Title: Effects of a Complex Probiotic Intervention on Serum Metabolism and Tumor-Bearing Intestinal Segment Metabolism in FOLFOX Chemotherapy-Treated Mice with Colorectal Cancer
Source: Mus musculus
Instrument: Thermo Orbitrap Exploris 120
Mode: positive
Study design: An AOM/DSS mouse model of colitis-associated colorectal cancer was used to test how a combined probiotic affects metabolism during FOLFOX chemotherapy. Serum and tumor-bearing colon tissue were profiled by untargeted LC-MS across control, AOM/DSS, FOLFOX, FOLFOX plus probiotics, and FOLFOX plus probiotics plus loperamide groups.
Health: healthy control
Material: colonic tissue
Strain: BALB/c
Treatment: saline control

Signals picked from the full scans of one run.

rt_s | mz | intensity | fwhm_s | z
138 | 398.192 | 5.0e5 | 3 | -
138 | 574.314 | 4.4e5 | 4 | 1
138 | 336.203 | 2.8e5 | 3 | -
139 | 182.027 | 9.8e5 | 3 | -
139 | 572.298 | 4.8e5 | 4 | 1
139 | 280.154 | 4.6e5 | 3 | -
139 | 196.097 | 2.9e5 | 5 | -
139 | 510.319 | 2.5e5 | 3 | -
139 | 211.039 | 2.4e5 | 3 | -
139 | 570.283 | 3.0e6 | 4 | 1
139 | 332.243 | 1.3e6 | 3 | 1
139 | 176.082 | 9.8e5 | 8 | -
139 | 508.303 | 5.4e5 | 3 | 1
139 | 592.265 | 4.5e5 | 4 | 1
139 | 334.179 | 3.6e5 | 3 | -
139 | 304.087 | 2.9e5 | 7 | -
139 | 320.065 | 2.6e5 | 6 | -
139 | 608.239 | 2.6e5 | 3 | -
140 | 233.149 | 3.1e6 | 4 | 1
140 | 253.118 | 1.8e6 | 4 | 1
140 | 229.154 | 1.7e6 | 7 | -
140 | 546.282 | 1.2e6 | 3 | 1
140 | 399.260 | 3.1e5 | 4 | -
141 | 524.298 | 2.2e6 | 3 | 1
141 | 482.288 | 1.4e6 | 3 | 1
141 | 159.055 | 1.0e6 | 7 | 1
141 | 311.119 | 7.2e5 | 3 | -
141 | 621.304 | 6.0e5 | 3 | -
141 | 638.330 | 5.7e5 | 3 | -
141 | 346.180 | 5.4e5 | 3 | -
141 | 662.330 | 5.1e5 | 3 | -
141 | 583.324 | 4.7e5 | 3 | -
141 | 361.274 | 4.3e5 | 3 | -
141 | 185.092 | 4.3e5 | 4 | -
141 | 289.137 | 4.1e5 | 3 | -
141 | 327.093 | 3.6e5 | 3 | -
141 | 643.286 | 3.5e5 | 3 | -
141 | 151.086 | 3.4e5 | 12 | -
141 | 645.304 | 3.3e5 | 3 | -
141 | 364.186 | 3.0e5 | 3 | -
141 | 216.077 | 2.7e5 | 5 | -
141 | 385.274 | 2.5e5 | 3 | -
141 | 217.166 | 3.0e6 | 3 | 1
141 | 298.097 | 1.9e6 | 30 | 1
141 | 259.069 | 1.5e6 | 7 | -
141 | 146.117 | 1.1e6 | 5 | -
141 | 224.113 | 1.1e6 | 3 | -
141 | 238.093 | 1.0e6 | 4 | -
141 | 326.146 | 8.7e5 | 3 | -
141 | 401.287 | 8.6e5 | 3 | 1
141 | 268.152 | 7.5e5 | 4 | -
141 | 260.075 | 4.3e5 | 3 | -
141 | 85.028 | 4.2e5 | 4 | -
141 | 522.283 | 3.7e5 | 3 | -
141 | 206.102 | 3.6e5 | 4 | -
141 | 284.126 | 3.3e5 | 4 | -
141 | 276.049 | 3.3e5 | 3 | -
141 | 263.175 | 3.1e5 | 8 | -
141 | 313.108 | 3.1e5 | 17 | -
141 | 199.144 | 3.0e5 | 14 | -
141 | 155.118 | 2.9e5 | 29 | -
141 | 295.097 | 2.8e5 | 24 | -
141 | 85.030 | 2.7e5 | 4 | -
141 | 387.297 | 2.4e5 | 3 | -
142 | 187.096 | 6.3e5 | 4 | -
142 | 330.227 | 5.6e5 | 3 | -
142 | 292.130 | 2.4e5 | 3 | -
143 | 227.139 | 8.6e5 | 5 | -
143 | 160.097 | 8.2e5 | 4 | -
143 | 495.297 | 6.5e5 | 4 | 1
143 | 271.969 | 5.3e5 | 16 | -
143 | 255.996 | 4.6e5 | 16 | -
143 | 302.150 | 3.7e5 | 3 | -
143 | 261.144 | 3.6e5 | 3 | -
143 | 266.139 | 1.2e6 | 3 | -
143 | 161.071 | 7.8e5 | 14 | -
143 | 175.086 | 3.4e5 | 6 | -
144 | 130.097 | 3.4e6 | 7 | 1
144 | 84.081 | 1.3e6 | 22 | -
144 | 548.296 | 9.2e5 | 3 | 1
144 | 128.082 | 7.1e5 | 22 | -
144 | 97.076 | 6.4e5 | 31 | -
144 | 112.087 | 5.3e5 | 9 | -
144 | 99.055 | 4.4e5 | 28 | -
144 | 564.270 | 3.7e5 | 3 | -
144 | 137.059 | 3.2e5 | 17 | -
144 | 259.101 | 3.1e5 | 3 | -
144 | 170.129 | 3.0e5 | 11 | -
144 | 100.076 | 2.8e5 | 25 | -
144 | 353.122 | 2.5e5 | 7 | -
144 | 192.113 | 2.4e5 | 7 | -
144 | 187.107 | 2.4e5 | 5 | -
144 | 156.102 | 2.4e5 | 8 | -
145 | 223.094 | 6.5e5 | 9 | -
145 | 184.003 | 6.1e5 | 15 | -
145 | 144.113 | 5.7e5 | 12 | -
145 | 460.426 | 5.4e5 | 3 | -
145 | 302.218 | 4.8e5 | 5 | -
145 | 130.050 | 4.6e5 | 5 | -
145 | 274.165 | 3.8e5 | 3 | -
145 | 104.992 | 3.8e5 | 16 | -
145 | 220.100 | 2.9e5 | 4 | -
145 | 168.025 | 4.9e5 | 14 | -
145 | 224.089 | 4.5e5 | 5 | -
145 | 512.335 | 3.1e5 | 3 | -
145 | 180.978 | 2.9e5 | 5 | -
146 | 188.176 | 1.3e6 | 19 | 1
146 | 124.024 | 1.2e6 | 19 | 1
146 | 510.319 | 7.4e5 | 3 | -
146 | 217.097 | 4.8e5 | 3 | -
146 | 130.122 | 2.4e5 | 11 | -
147 | 432.395 | 3.5e6 | 3 | 1
147 | 434.411 | 1.5e6 | 3 | 1
147 | 205.104 | 1.3e6 | 4 | -
147 | 583.324 | 1.2e6 | 3 | 1
147 | 146.165 | 1.0e6 | 11 | -
147 | 601.335 | 8.7e5 | 3 | -
147 | 118.122 | 8.4e5 | 4 | -
147 | 256.140 | 6.6e5 | 7 | -
147 | 436.427 | 4.1e5 | 3 | -
147 | 493.281 | 4.1e5 | 5 | 1
147 | 133.072 | 4.0e5 | 3 | -
147 | 145.072 | 4.0e5 | 3 | -
147 | 228.083 | 3.4e5 | 3 | -
147 | 128.095 | 2.9e5 | 9 | -
147 | 498.283 | 2.8e5 | 3 | -
147 | 159.028 | 2.6e5 | 11 | -
147 | 188.128 | 2.4e5 | 6 | -
147 | 302.196 | 2.7e6 | 4 | 1
147 | 90.091 | 1.5e6 | 5 | -
147 | 72.081 | 1.2e6 | 17 | -
147 | 256.097 | 1.1e6 | 3 | 1
147 | 210.050 | 7.6e5 | 3 | -
147 | 167.083 | 5.2e5 | 7 | -
147 | 185.128 | 5.0e5 | 10 | -
147 | 226.024 | 4.7e5 | 3 | -
147 | 134.032 | 4.7e5 | 14 | -
147 | 175.001 | 4.2e5 | 10 | -
147 | 270.059 | 4.2e5 | 3 | -
147 | 111.016 | 4.1e5 | 10 | -
147 | 314.181 | 4.0e5 | 3 | -
147 | 150.006 | 3.8e5 | 9 | -
147 | 286.035 | 2.8e5 | 3 | -
147 | 359.265 | 2.6e5 | 3 | -
147 | 372.213 | 2.3e5 | 7 | -
147 | 301.150 | 2.3e5 | 5 | -
148 | 103.054 | 1.8e6 | 3 | -
148 | 149.060 | 1.1e6 | 3 | -
148 | 369.112 | 1.1e6 | 3 | -
148 | 248.077 | 9.9e5 | 4 | -
148 | 131.049 | 6.9e5 | 3 | -
148 | 332.182 | 6.7e5 | 3 | -
148 | 283.129 | 5.4e5 | 3 | -
148 | 264.054 | 5.3e5 | 3 | -
148 | 220.108 | 4.8e5 | 7 | -
148 | 593.333 | 4.6e5 | 5 | 1
148 | 484.303 | 4.5e5 | 3 | -
148 | 103.123 | 4.3e5 | 6 | -
148 | 302.064 | 4.2e5 | 7 | -
148 | 190.086 | 4.1e5 | 3 | -
148 | 146.129 | 3.9e5 | 3 | -
148 | 373.281 | 3.8e5 | 3 | -
148 | 289.103 | 3.1e5 | 4 | -
148 | 370.137 | 2.9e5 | 3 | -
148 | 387.176 | 2.9e5 | 3 | -
148 | 282.027 | 2.8e5 | 3 | -
148 | 394.161 | 2.7e5 | 3 | -
148 | 118.065 | 2.7e5 | 8 | -
148 | 266.053 | 2.6e5 | 5 | -
148 | 286.089 | 2.6e5 | 7 | -
148 | 383.085 | 2.6e5 | 5 | -
148 | 186.112 | 2.5e5 | 9 | -
148 | 386.203 | 2.5e5 | 3 | -
148 | 482.361 | 2.4e5 | 7 | -
148 | 254.113 | 2.3e5 | 4 | -
149 | 750.419 | 2.1e6 | 3 | 1
149 | 607.322 | 1.9e6 | 3 | 1
149 | 567.190 | 1.5e6 | 3 | -
149 | 371.124 | 9.1e5 | 3 | -
149 | 589.172 | 9.0e5 | 3 | -
149 | 85.076 | 7.3e5 | 11 | -
149 | 471.260 | 6.2e5 | 3 | -
149 | 116.070 | 5.2e5 | 34 | -
149 | 153.054 | 4.7e5 | 3 | -
149 | 204.159 | 4.5e5 | 3 | -
149 | 358.036 | 4.3e5 | 5 | -
149 | 114.091 | 4.1e5 | 10 | -
149 | 508.376 | 3.9e5 | 6 | -
149 | 225.123 | 3.5e5 | 8 | -
149 | 410.190 | 3.5e5 | 3 | -
149 | 90.055 | 3.4e5 | 36 | -
149 | 649.323 | 3.3e5 | 5 | 1
149 | 206.045 | 3.3e5 | 6 | -
149 | 153.041 | 3.2e5 | 3 | -
149 | 297.062 | 3.2e5 | 6 | -
149 | 590.369 | 2.7e5 | 3 | -
149 | 395.142 | 2.7e5 | 4 | -
149 | 159.113 | 2.4e5 | 18 | -
149 | 99.092 | 2.1e6 | 11 | 1
149 | 192.102 | 9.8e5 | 3 | -
